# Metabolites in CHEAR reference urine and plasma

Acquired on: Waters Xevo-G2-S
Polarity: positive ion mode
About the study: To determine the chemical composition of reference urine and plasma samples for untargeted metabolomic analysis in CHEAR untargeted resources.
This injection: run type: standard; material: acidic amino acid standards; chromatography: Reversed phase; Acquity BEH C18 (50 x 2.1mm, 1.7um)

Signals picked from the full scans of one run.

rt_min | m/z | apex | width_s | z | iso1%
5.85 | 184.962 | 6.9e2 | 7 | - | -
5.85 | 144.996 | 6.5e2 | 15 | - | -
5.85 | 286.876 | 6.1e2 | 10 | - | -
5.85 | 142.988 | 4.9e2 | 16 | - | -
5.85 | 123.051 | 4.8e2 | 13 | - | -
5.87 | 159.968 | 1.1e3 | 25 | - | -
5.87 | 254.075 | 9.4e2 | 9 | - | -
5.87 | 501.101 | 6.9e2 | 14 | - | -
5.87 | 176.975 | 5.7e2 | 5 | - | -
5.87 | 186.532 | 5.3e2 | 7 | - | -
5.87 | 286.907 | 4.9e2 | 7 | - | -
5.88 | 236.075 | 1.1e3 | 21 | - | -
5.88 | 176.950 | 9.3e2 | 5 | - | -
5.88 | 501.123 | 7.2e2 | 33 | - | -
5.88 | 353.592 | 7.0e2 | 9 | - | -
5.88 | 157.998 | 4.9e2 | 10 | - | -
5.88 | 268.074 | 3.2e2 | 6 | - | -
5.88 | 130.973 | 3.1e2 | 8 | - | -
5.90 | 140.997 | 8.7e2 | 24 | - | -
5.90 | 1113.522 | 7.0e2 | 6 | - | -
5.90 | 1133.517 | 6.1e2 | 14 | - | -
5.90 | 705.204 | 5.6e2 | 6 | - | -
5.92 | 1111.596 | 1.4e3 | 12 | 1 | 87
5.92 | 130.067 | 8.7e2 | 9 | - | -
5.92 | 159.963 | 7.1e2 | 18 | - | -
5.92 | 255.005 | 6.9e2 | 11 | - | -
5.92 | 186.544 | 6.7e2 | 14 | - | -
5.92 | 706.158 | 6.3e2 | 7 | 1 | 69
5.92 | 268.063 | 6.2e2 | 16 | - | -
5.92 | 186.020 | 4.4e2 | 9 | - | -
5.92 | 144.081 | 3.5e2 | 8 | - | -
5.92 | 705.105 | 3.4e2 | 7 | - | -
5.94 | 368.167 | 1.7e3 | 5 | - | -
5.94 | 578.243 | 1.6e3 | 10 | - | -
5.94 | 144.982 | 1.1e3 | 22 | - | -
5.94 | 303.885 | 7.2e2 | 18 | - | -
5.94 | 96.963 | 4.2e2 | 14 | - | -
5.94 | 122.534 | 3.6e2 | 6 | - | -
5.96 | 557.199 | 1.2e3 | 11 | - | -
5.96 | 237.019 | 5.8e2 | 5 | - | -
5.96 | 182.966 | 3.6e2 | 7 | - | -
5.96 | 174.094 | 3.2e2 | 7 | - | -
5.97 | 731.281 | 1.3e3 | 4 | - | -
5.97 | 127.054 | 1.1e3 | 4 | - | -
5.97 | 126.048 | 1.1e3 | 6 | - | -
5.97 | 197.108 | 9.6e2 | 6 | - | -
5.97 | 141.070 | 8.1e2 | 5 | - | -
5.99 | 273.039 | 1.0e3 | 8 | - | -
5.99 | 111.521 | 6.7e2 | 26 | - | -
5.99 | 183.013 | 3.3e2 | 6 | - | -
6.01 | 350.994 | 1.0e3 | 10 | - | -
6.01 | 140.991 | 9.6e2 | 10 | - | -
6.01 | 158.939 | 7.1e2 | 7 | - | -
6.01 | 251.081 | 5.0e2 | 10 | - | -
6.02 | 144.990 | 8.5e2 | 9 | - | -
6.02 | 186.538 | 6.2e2 | 13 | - | -
6.02 | 114.971 | 5.5e2 | 8 | - | -
6.04 | 236.072 | 1.5e3 | 7 | - | -
6.04 | 143.992 | 1.1e3 | 8 | - | -
6.04 | 168.017 | 4.1e2 | 17 | - | -
6.06 | 172.957 | 1.6e3 | 11 | - | -
6.06 | 158.003 | 8.8e2 | 27 | - | -
6.08 | 238.054 | 1.1e3 | 13 | - | -
6.08 | 556.180 | 8.8e2 | 10 | - | -
6.08 | 176.976 | 5.4e2 | 10 | - | -
6.08 | 143.959 | 3.5e2 | 5 | - | -
6.10 | 520.096 | 1.7e3 | 8 | - | -
6.10 | 501.102 | 1.2e3 | 12 | - | -
6.10 | 471.058 | 8.4e2 | 11 | - | -
6.10 | 186.977 | 7.8e2 | 9 | - | -
6.10 | 258.887 | 7.4e2 | 44 | - | -
6.10 | 286.880 | 6.8e2 | 7 | - | -
6.10 | 171.148 | 5.9e2 | 10 | - | -
6.10 | 236.038 | 5.9e2 | 16 | - | -
6.10 | 494.056 | 5.9e2 | 6 | - | -
6.10 | 312.002 | 5.5e2 | 12 | - | -
6.10 | 556.340 | 4.8e2 | 8 | - | -
6.10 | 109.523 | 4.0e2 | 6 | - | -
6.11 | 252.031 | 1.4e3 | 6 | - | -
6.11 | 487.090 | 1.0e3 | 6 | - | -
6.11 | 99.511 | 8.9e2 | 8 | - | -
6.11 | 1133.533 | 7.4e2 | 8 | 1 | 66
6.11 | 537.063 | 5.7e2 | 7 | - | -
6.11 | 525.087 | 4.4e2 | 7 | - | -
6.13 | 238.049 | 1.3e3 | 7 | - | -
6.13 | 493.030 | 1.2e3 | 8 | - | -
6.13 | 178.125 | 1.1e3 | 8 | - | -
6.13 | 253.052 | 1.1e3 | 17 | - | -
6.13 | 250.048 | 1.0e3 | 7 | - | -
6.13 | 170.099 | 9.5e2 | 5 | - | -
6.13 | 507.063 | 8.5e2 | 10 | - | -
6.13 | 1111.464 | 6.5e2 | 17 | 1 | 89
6.13 | 523.063 | 6.5e2 | 8 | - | -
6.13 | 487.109 | 6.4e2 | 6 | - | -
6.13 | 275.055 | 6.3e2 | 10 | - | -
6.13 | 126.046 | 5.6e2 | 5 | - | -
6.13 | 174.091 | 4.7e2 | 11 | - | -
6.13 | 515.024 | 4.3e2 | 6 | - | -
6.15 | 321.089 | 9.9e2 | 10 | - | -
6.15 | 423.088 | 9.6e2 | 10 | - | -
6.15 | 727.149 | 8.2e2 | 5 | - | -
6.15 | 296.053 | 7.1e2 | 7 | - | -
6.15 | 162.020 | 5.6e2 | 6 | - | -
6.15 | 306.885 | 4.7e2 | 10 | - | -
6.16 | 353.084 | 1.2e3 | 7 | - | -
6.16 | 492.059 | 1.1e3 | 7 | - | -
6.16 | 166.066 | 1.0e3 | 7 | - | -
6.16 | 99.514 | 8.5e2 | 20 | - | -
6.16 | 706.164 | 7.7e2 | 9 | - | -
6.16 | 288.922 | 7.0e2 | 11 | - | -
6.16 | 287.981 | 6.9e2 | 10 | - | -
6.16 | 733.141 | 6.8e2 | 4 | - | -
6.16 | 153.060 | 6.3e2 | 8 | - | -
6.16 | 472.072 | 5.8e2 | 9 | - | -
6.16 | 1133.564 | 5.8e2 | 29 | - | -
6.16 | 253.043 | 4.2e2 | 11 | - | -
6.16 | 112.519 | 2.9e2 | 11 | - | -
6.18 | 170.095 | 1.6e3 | 4 | - | -
6.18 | 290.018 | 1.4e3 | 9 | - | -
6.18 | 473.091 | 1.4e3 | 8 | - | -
6.18 | 493.086 | 1.3e3 | 7 | - | -
6.18 | 155.077 | 8.9e2 | 9 | - | -
6.18 | 372.075 | 7.4e2 | 9 | - | -
6.18 | 143.980 | 7.2e2 | 24 | - | -
6.18 | 269.979 | 6.3e2 | 14 | - | -
6.18 | 353.104 | 5.2e2 | 6 | - | -
6.20 | 530.020 | 1.3e3 | 6 | - | -
6.20 | 407.066 | 1.3e3 | 6 | - | -
6.20 | 517.061 | 1.2e3 | 6 | 1 | 37
6.20 | 288.284 | 1.2e3 | 7 | - | -
6.20 | 296.041 | 1.2e3 | 21 | - | -
6.20 | 437.117 | 1.2e3 | 7 | - | -
6.20 | 140.994 | 1.1e3 | 4 | - | -
6.20 | 365.161 | 8.9e2 | 9 | - | -
6.20 | 564.114 | 8.1e2 | 9 | - | -
6.20 | 280.088 | 6.9e2 | 6 | - | -
6.20 | 126.991 | 3.5e2 | 8 | - | -
6.22 | 122.552 | 1.4e3 | 14 | - | -
6.22 | 528.025 | 1.1e3 | 17 | - | -
6.22 | 529.013 | 8.8e2 | 8 | - | -
6.22 | 236.076 | 8.5e2 | 11 | - | -
6.22 | 158.096 | 4.2e2 | 12 | - | -
6.22 | 184.041 | 4.2e2 | 18 | - | -
6.24 | 186.091 | 1.0e3 | 12 | - | -
6.24 | 138.989 | 9.1e2 | 7 | - | -
6.24 | 556.002 | 9.0e2 | 6 | - | -
6.24 | 280.104 | 8.7e2 | 9 | - | -
6.24 | 558.009 | 8.5e2 | 9 | - | -
6.24 | 187.095 | 8.4e2 | 12 | - | -
6.24 | 251.059 | 8.3e2 | 11 | - | -
6.24 | 171.067 | 6.3e2 | 6 | - | -
6.24 | 156.967 | 4.9e2 | 8 | - | -
6.24 | 109.521 | 4.8e2 | 6 | - | -
6.24 | 172.976 | 4.6e2 | 7 | - | -
6.25 | 429.184 | 1.4e3 | 5 | - | -
6.25 | 252.037 | 1.3e3 | 10 | - | -
6.25 | 510.001 | 1.3e3 | 9 | - | -
6.25 | 131.530 | 1.0e3 | 7 | - | -
6.25 | 332.028 | 1.0e3 | 8 | - | -
6.25 | 559.000 | 8.0e2 | 7 | - | -
6.25 | 81.520 | 7.9e2 | 50 | - | -
6.25 | 290.012 | 6.6e2 | 5 | - | -
6.25 | 130.969 | 6.5e2 | 15 | - | -
6.25 | 257.014 | 5.5e2 | 6 | - | -
6.27 | 285.991 | 1.4e3 | 9 | - | -
6.27 | 556.190 | 1.3e3 | 7 | - | -
6.27 | 424.000 | 1.2e3 | 9 | - | -
6.27 | 157.086 | 1.2e3 | 7 | - | -
6.27 | 111.005 | 7.1e2 | 8 | - | -
6.27 | 146.980 | 6.5e2 | 36 | - | -
6.27 | 113.966 | 5.6e2 | 57 | - | -
6.27 | 96.960 | 5.3e2 | 7 | - | -
6.27 | 211.120 | 4.5e2 | 6 | - | -
6.29 | 700.258 | 1.7e3 | 4 | - | -
6.29 | 702.231 | 1.4e3 | 4 | - | -
6.29 | 91.054 | 1.4e3 | 4 | - | -
6.29 | 438.122 | 1.2e3 | 7 | - | -
6.29 | 118.066 | 9.2e2 | 8 | - | -
6.29 | 111.523 | 7.6e2 | 7 | - | -
6.29 | 406.025 | 6.1e2 | 10 | - | -
6.30 | 1111.585 | 1.6e3 | 7 | - | -
6.30 | 236.074 | 1.4e3 | 11 | - | -
6.30 | 462.297 | 1.1e3 | 6 | - | -
6.30 | 133.065 | 8.6e2 | 26 | - | -
6.30 | 422.085 | 6.3e2 | 12 | - | -
6.30 | 96.963 | 5.8e2 | 17 | - | -
6.30 | 268.062 | 4.6e2 | 6 | - | -
6.32 | 329.995 | 8.2e2 | 11 | - | -
6.32 | 186.535 | 5.8e2 | 12 | - | -
6.32 | 279.061 | 4.2e2 | 10 | - | -
6.32 | 102.013 | 3.7e2 | 8 | - | -
6.32 | 537.043 | 3.4e2 | 8 | - | -
6.34 | 511.999 | 1.1e3 | 24 | - | -
6.34 | 252.023 | 6.5e2 | 11 | - | -
6.34 | 184.959 | 5.0e2 | 23 | - | -
6.36 | 286.880 | 8.5e2 | 12 | - | -
6.36 | 102.534 | 6.9e2 | 29 | - | -
6.36 | 332.021 | 6.0e2 | 42 | - | -
6.36 | 1134.516 | 5.2e2 | 16 | - | -
6.38 | 234.058 | 1.3e3 | 6 | - | -
